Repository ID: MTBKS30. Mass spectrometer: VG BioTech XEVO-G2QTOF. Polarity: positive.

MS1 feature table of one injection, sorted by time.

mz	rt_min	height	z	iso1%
546.227	6.23	3.0e2	-	-
500.263	6.23	2.7e2	1	36
466.235	6.23	2.2e2	-	-
634.296	6.23	1.5e2	-	-
512.211	6.24	2.1e2	-	-
639.157	6.24	1.4e2	-	-
163.034	6.24	2.9e2	-	-
139.110	6.24	1.2e2	-	-
541.209	6.25	3.8e2	-	-
186.958	6.25	2.9e2	-	-
512.188	6.25	2.2e2	-	-
182.987	6.25	2.0e2	-	-
295.222	6.25	1.5e2	-	-
171.153	6.25	1.4e2	-	-
171.143	6.25	1.4e2	-	-
102.013	6.25	1.3e2	-	-
169.123	6.25	2.1e2	-	-
149.929	6.25	1.6e2	-	-
157.120	6.25	1.3e2	-	-
466.226	6.25	1.4e2	-	-
112.517	6.26	1.8e2	-	-
188.961	6.26	1.7e2	-	-
190.956	6.26	1.3e2	-	-
154.990	6.26	1.7e2	-	-
111.519	6.26	1.7e2	-	-
623.210	6.26	1.6e2	-	-
449.109	6.27	2.2e2	-	-
130.965	6.27	2.5e2	-	-
676.227	6.27	2.0e2	-	-
182.983	6.27	1.8e2	-	-
239.165	6.27	1.4e2	-	-
675.215	6.27	1.2e2	-	-
158.001	6.28	3.3e2	-	-
90.504	6.28	2.3e2	-	-
156.988	6.28	2.2e2	-	-
139.987	6.28	2.7e2	-	-
112.518	6.28	1.3e2	-	-
163.040	6.29	3.2e2	-	-
128.950	6.29	3.0e2	-	-
708.385	6.29	2.4e2	-	-
223.988	6.29	1.4e2	-	-
197.151	6.29	1.3e2	-	-
600.295	6.29	1.9e2	-	-
355.101	6.29	1.2e2	-	-
171.992	6.32	1.6e2	-	-
91.503	6.32	1.3e2	-	-
423.287	6.33	2.9e2	-	-
141.983	6.33	1.9e2	-	-
153.126	6.34	2.8e2	-	-
657.246	6.34	1.5e2	-	-
1070.429	6.35	2.7e2	-	-
149.931	6.35	1.8e2	-	-
303.566	6.35	4.0e2	-	-
572.260	6.35	2.9e2	-	-
304.565	6.35	2.5e2	-	-
570.240	6.35	2.4e2	-	-
133.101	6.35	1.5e2	-	-
140.994	6.36	2.0e2	-	-
526.205	6.36	2.0e2	-	-
549.166	6.36	1.6e2	-	-
302.571	6.36	1.4e2	-	-
205.145	6.36	1.3e2	-	-
199.989	6.36	1.3e2	-	-
171.989	6.37	1.3e2	-	-
153.129	6.38	3.1e2	-	-
147.931	6.38	2.5e2	-	-
197.155	6.38	1.8e2	-	-
154.989	6.38	1.2e2	-	-
130.009	6.38	2.8e2	-	-
155.107	6.38	2.2e2	-	-
565.138	6.38	2.0e2	-	-
87.044	6.38	1.7e2	-	-
171.148	6.39	1.6e2	-	-
182.984	6.39	2.0e2	-	-
169.121	6.40	2.6e2	-	-
149.930	6.40	2.2e2	-	-
112.519	6.40	2.1e2	-	-
512.201	6.40	1.8e2	-	-
183.140	6.40	1.3e2	-	-
511.188	6.40	3.1e2	-	-
111.521	6.40	2.6e2	-	-
186.957	6.40	2.6e2	-	-
293.209	6.40	2.5e2	-	-
135.115	6.40	1.7e2	-	-
241.180	6.40	1.2e2	-	-
109.101	6.40	1.2e2	-	-
139.988	6.41	3.2e2	-	-
128.952	6.41	2.4e2	-	-
529.213	6.41	2.3e2	-	-
90.505	6.41	2.2e2	-	-
130.006	6.41	2.2e2	-	-
481.226	6.41	2.0e2	-	-
223.992	6.41	1.7e2	-	-
459.318	6.41	1.5e2	-	-
499.235	6.41	1.5e2	-	-
171.145	6.42	2.5e2	-	-
171.991	6.42	1.2e2	-	-
529.203	6.43	3.3e2	-	-
190.958	6.43	1.5e2	-	-
186.956	6.43	3.3e2	-	-
544.288	6.43	2.1e2	-	-
102.032	6.43	1.3e2	-	-
742.371	6.43	1.3e2	-	-
113.017	6.43	2.2e2	-	-
188.959	6.43	1.5e2	-	-
143.039	6.43	1.4e2	-	-
516.256	6.44	2.5e2	-	-
154.989	6.44	1.4e2	-	-
654.261	6.44	1.3e2	-	-
449.104	6.44	2.0e2	-	-
594.272	6.44	1.3e2	-	-
654.293	6.44	1.3e2	-	-
595.263	6.44	1.2e2	-	-
594.241	6.44	1.4e2	-	-
128.951	6.45	3.1e2	-	-
169.976	6.45	2.8e2	-	-
674.218	6.45	2.4e2	-	-
186.987	6.45	1.3e2	-	-
554.245	6.48	4.0e2	-	-
408.300	6.48	3.5e2	-	-
188.956	6.48	1.8e2	-	-
609.176	6.48	1.7e2	-	-
590.209	6.49	3.2e2	-	-
223.164	6.49	1.5e2	-	-
130.966	6.50	2.8e2	-	-
618.318	6.50	2.8e2	-	-
171.139	6.50	2.2e2	-	-
182.984	6.51	1.5e2	-	-
163.040	6.51	2.9e2	-	-
270.640	6.51	1.6e2	-	-
90.509	6.51	2.2e2	-	-
449.114	6.51	2.2e2	-	-
470.298	6.52	1.9e2	-	-
186.955	6.52	1.9e2	-	-
139.113	6.52	1.4e2	-	-
223.168	6.52	1.3e2	-	-
225.146	6.52	1.2e2	-	-
169.979	6.52	2.8e2	-	-
169.977	6.52	2.7e2	-	-
90.504	6.52	2.6e2	-	-
924.446	6.52	1.3e2	-	-
185.156	6.52	1.2e2	-	-
153.123	6.53	2.5e2	-	-
609.162	6.53	1.3e2	-	-
223.991	6.53	1.2e2	-	-
156.997	6.53	1.2e2	-	-
449.101	6.53	2.6e2	-	-
190.957	6.54	1.8e2	-	-
443.329	6.54	1.5e2	-	-
199.167	6.54	1.3e2	-	-
186.957	6.54	2.6e2	-	-
553.243	6.54	1.8e2	-	-
135.117	6.54	1.7e2	-	-
197.155	6.54	1.3e2	-	-
130.007	6.55	2.2e2	-	-
139.984	6.55	2.0e2	-	-
102.014	6.55	2.1e2	-	-
227.163	6.55	1.5e2	-	-
141.985	6.56	1.7e2	-	-
565.212	6.56	4.5e2	-	-
620.330	6.56	2.4e2	-	-
565.205	6.56	4.3e2	1	25
110.023	6.57	3.2e2	-	-
89.508	6.57	1.3e2	-	-
153.127	6.57	3.3e2	-	-
223.987	6.57	1.8e2	-	-
449.107	6.57	1.7e2	-	-
171.135	6.57	1.6e2	-	-
111.522	6.58	2.0e2	-	-
171.995	6.58	1.5e2	-	-
295.230	6.58	2.2e2	-	-
130.970	6.58	1.8e2	-	-
141.982	6.58	1.3e2	-	-
110.020	6.59	4.4e2	-	-
156.966	6.59	1.3e2	-	-
130.964	6.59	2.0e2	-	-
355.102	6.59	1.9e2	-	-
197.154	6.59	1.8e2	-	-
182.964	6.59	1.4e2	-	-
171.140	6.60	2.7e2	-	-
156.990	6.60	1.8e2	-	-
199.171	6.60	1.5e2	-	-
326.089	6.64	3.4e2	-	-
512.188	6.64	3.3e2	-	-
556.256	6.64	3.2e2	-	-
304.579	6.64	2.0e2	-	-
334.084	6.65	4.5e2	-	-
1037.382	6.65	4.5e2	-	-
549.145	6.65	3.9e2	-	-
837.448	6.65	3.7e2	-	-
332.084	6.65	3.7e2	-	-
568.218	6.65	2.5e2	1	37
316.108	6.65	2.4e2	-	-
545.224	6.65	1.5e2	-	-
326.084	6.66	2.3e2	-	-
502.280	6.67	3.3e2	-	-
158.001	6.67	2.9e2	-	-
553.253	6.67	2.4e2	-	-
536.236	6.67	2.4e2	-	-
545.205	6.67	1.4e2	-	-
421.244	6.67	1.3e2	-	-
184.985	6.68	3.8e2	-	-
188.954	6.68	1.8e2	-	-
334.584	6.68	1.4e2	-	-
149.131	6.69	1.7e2	-	-
253.182	6.69	1.4e2	-	-
588.381	6.70	2.0e2	-	-
199.988	6.71	1.6e2	-	-
838.438	6.71	1.3e2	-	-
139.988	6.72	3.4e2	-	-
156.993	6.72	1.3e2	-	-
130.007	6.73	2.1e2	-	-
141.984	6.73	1.7e2	-	-
139.111	6.73	1.6e2	-	-
192.138	6.73	1.4e2	-	-
131.534	6.73	1.8e2	-	-
130.969	6.73	1.5e2	-	-
355.104	6.74	1.4e2	-	-
535.245	6.74	1.2e2	-	-
494.199	6.74	1.2e2	-	-
163.037	6.74	2.6e2	-	-
184.987	6.74	2.6e2	-	-
147.934	6.74	1.8e2	-	-
110.021	6.74	4.4e2	-	-
139.986	6.74	4.1e2	-	-
169.978	6.74	3.4e2	-	-
293.213	6.74	1.3e2	-	-
111.521	6.75	2.6e2	-	-
167.146	6.75	1.6e2	-	-
449.116	6.75	1.4e2	-	-
449.106	6.75	1.9e2	-	-
157.998	6.76	2.5e2	-	-
579.181	6.76	2.2e2	-	-
541.230	6.76	2.5e2	-	-
523.212	6.76	2.5e2	-	-
147.930	6.76	1.6e2	-	-
558.251	6.76	3.9e2	1	43
90.505	6.76	3.2e2	-	-
163.040	6.76	2.9e2	-	-
91.502	6.76	1.8e2	-	-
503.212	6.76	1.3e2	-	-
541.222	6.77	3.9e2	1	27
182.986	6.77	1.9e2	-	-
156.990	6.77	1.7e2	-	-
523.228	6.77	1.5e2	-	-
922.432	6.79	3.8e2	-	-
153.127	6.80	2.6e2	-	-
169.977	6.80	3.2e2	-	-
195.993	6.80	1.8e2	-	-
149.933	6.80	1.6e2	-	-
130.969	6.81	1.4e2	-	-
149.927	6.81	1.3e2	-	-
186.982	6.81	1.9e2	-	-
528.194	6.81	1.4e2	-	-
923.444	6.82	2.0e2	1	46
113.019	6.82	1.8e2	-	-
558.265	6.82	1.4e2	-	-
154.990	6.83	2.5e2	-	-
186.957	6.83	2.3e2	-	-
141.982	6.83	2.0e2	-	-
195.998	6.83	1.5e2	-	-
153.008	6.83	1.4e2	-	-
566.208	6.83	2.9e2	-	-
922.434	6.83	2.7e2	-	-
923.417	6.83	1.2e2	-	-
223.170	6.85	1.3e2	-	-
614.262	6.85	3.9e2	-	-
295.230	6.85	2.6e2	-	-
587.235	6.86	3.6e2	-	-
607.149	6.86	2.3e2	-	-
393.226	6.86	1.8e2	-	-
228.202	6.86	1.7e2	-	-
501.195	6.86	1.6e2	-	-
197.153	6.86	1.4e2	-	-
182.985	6.86	1.3e2	-	-
393.245	6.87	3.5e2	-	-
223.985	6.87	2.2e2	-	-
171.135	6.87	1.3e2	-	-
130.009	6.88	1.7e2	-	-
421.240	6.88	3.4e2	-	-
607.161	6.88	2.9e2	-	-
184.980	6.88	2.8e2	-	-
393.238	6.88	2.8e2	-	-
163.040	6.88	2.4e2	-	-
188.956	6.88	2.2e2	-	-
154.991	6.88	1.3e2	-	-
163.037	6.89	3.5e2	-	-
586.240	6.89	3.0e2	-	-
141.984	6.90	1.9e2	-	-
449.104	6.90	1.6e2	-	-
175.142	6.90	1.3e2	-	-
671.348	6.91	4.2e2	-	-
183.138	6.91	1.8e2	-	-
690.367	6.91	1.4e2	-	-
175.152	6.91	1.3e2	-	-
442.304	6.91	1.2e2	-	-
441.310	6.91	1.5e2	-	-
533.222	6.92	3.9e2	-	-
211.170	6.92	2.5e2	-	-
149.931	6.92	2.3e2	-	-
130.006	6.92	1.9e2	-	-
113.016	6.92	1.7e2	-	-
199.990	6.92	1.3e2	-	-
690.344	6.92	1.2e2	-	-
441.293	6.92	2.2e2	-	-
130.963	6.92	1.6e2	-	-
185.151	6.92	1.6e2	-	-
186.979	6.92	1.8e2	-	-
147.932	6.92	1.5e2	-	-
181.124	6.93	3.7e2	-	-
90.508	6.93	1.9e2	-	-
188.956	6.93	2.0e2	-	-
295.228	6.93	1.8e2	-	-
112.518	6.93	1.6e2	-	-
186.987	6.94	1.8e2	-	-
190.957	6.94	1.8e2	-	-
140.992	6.96	1.5e2	-	-
169.976	6.97	2.8e2	-	-
355.096	6.97	1.3e2	-	-
455.284	6.97	1.3e2	-	-
143.039	6.97	1.3e2	-	-
182.981	6.97	1.5e2	-	-
295.234	6.97	1.4e2	-	-
223.989	6.98	2.0e2	-	-
171.152	6.98	1.6e2	-	-
91.503	6.98	1.4e2	-	-
158.153	6.98	4.2e2	-	-
185.156	6.98	1.6e2	-	-
153.124	6.98	1.2e2	-	-
111.521	6.99	2.7e2	-	-
253.219	6.99	2.4e2	-	-
147.929	6.99	2.3e2	-	-
188.960	6.99	2.1e2	-	-
355.102	6.99	1.7e2	-	-
186.982	6.99	1.5e2	-	-
290.273	6.99	1.2e2	-	-
89.507	7.00	1.3e2	-	-
184.985	7.00	4.2e2	-	-
147.114	7.00	1.5e2	-	-
195.992	7.00	1.2e2	-	-
128.951	7.01	3.3e2	-	-
449.110	7.01	2.7e2	-	-
131.533	7.01	1.8e2	-	-
113.017	7.02	2.1e2	-	-
110.020	7.02	3.9e2	-	-
149.932	7.02	1.8e2	-	-
223.064	7.02	2.9e2	-	-
139.988	7.03	4.2e2	-	-
130.966	7.03	2.6e2	-	-
223.067	7.03	2.3e2	-	-
149.132	7.03	1.4e2	-	-
140.998	7.04	1.6e2	-	-
223.994	7.04	1.4e2	-	-
130.051	7.04	1.4e2	-	-
154.989	7.04	1.5e2	-	-
199.987	7.04	1.4e2	-	-
91.507	7.04	1.3e2	-	-
156.993	7.04	1.2e2	-	-
111.522	7.05	3.6e2	-	-
324.217	7.05	2.4e2	-	-
183.137	7.05	1.7e2	-	-
113.060	7.05	1.6e2	-	-
140.994	7.05	1.2e2	-	-
102.034	7.05	2.1e2	-	-
324.212	7.06	3.1e2	-	-
171.145	7.06	1.4e2	-	-
199.169	7.06	1.8e2	-	-
449.115	7.06	1.6e2	-	-
182.959	7.06	1.3e2	-	-
190.960	7.07	2.4e2	-	-
185.152	7.07	1.4e2	-	-
147.929	7.07	1.3e2	-	-
132.530	7.08	1.4e2	-	-
324.218	7.08	1.7e2	-	-
169.977	7.08	2.4e2	-	-
182.986	7.09	1.2e2	-	-
223.993	7.09	1.3e2	-	-
130.964	7.10	2.6e2	-	-
199.174	7.10	2.0e2	-	-
211.170	7.10	1.4e2	-	-
184.989	7.10	2.4e2	-	-
112.521	7.10	2.1e2	-	-
147.116	7.10	1.5e2	-	-
89.507	7.10	1.4e2	-	-
153.130	7.10	1.3e2	-	-
128.950	7.13	2.6e2	-	-
223.984	7.13	2.5e2	-	-
130.967	7.13	2.3e2	-	-
449.116	7.14	1.4e2	-	-
110.022	7.14	3.3e2	-	-
190.957	7.14	1.9e2	-	-
113.060	7.14	1.5e2	-	-
183.135	7.15	2.3e2	-	-
255.153	7.15	1.4e2	-	-
141.982	7.15	2.6e2	-	-
130.007	7.15	2.3e2	-	-
293.214	7.15	1.8e2	-	-
147.929	7.15	1.7e2	-	-
156.988	7.15	1.9e2	-	-
355.104	7.15	1.5e2	-	-
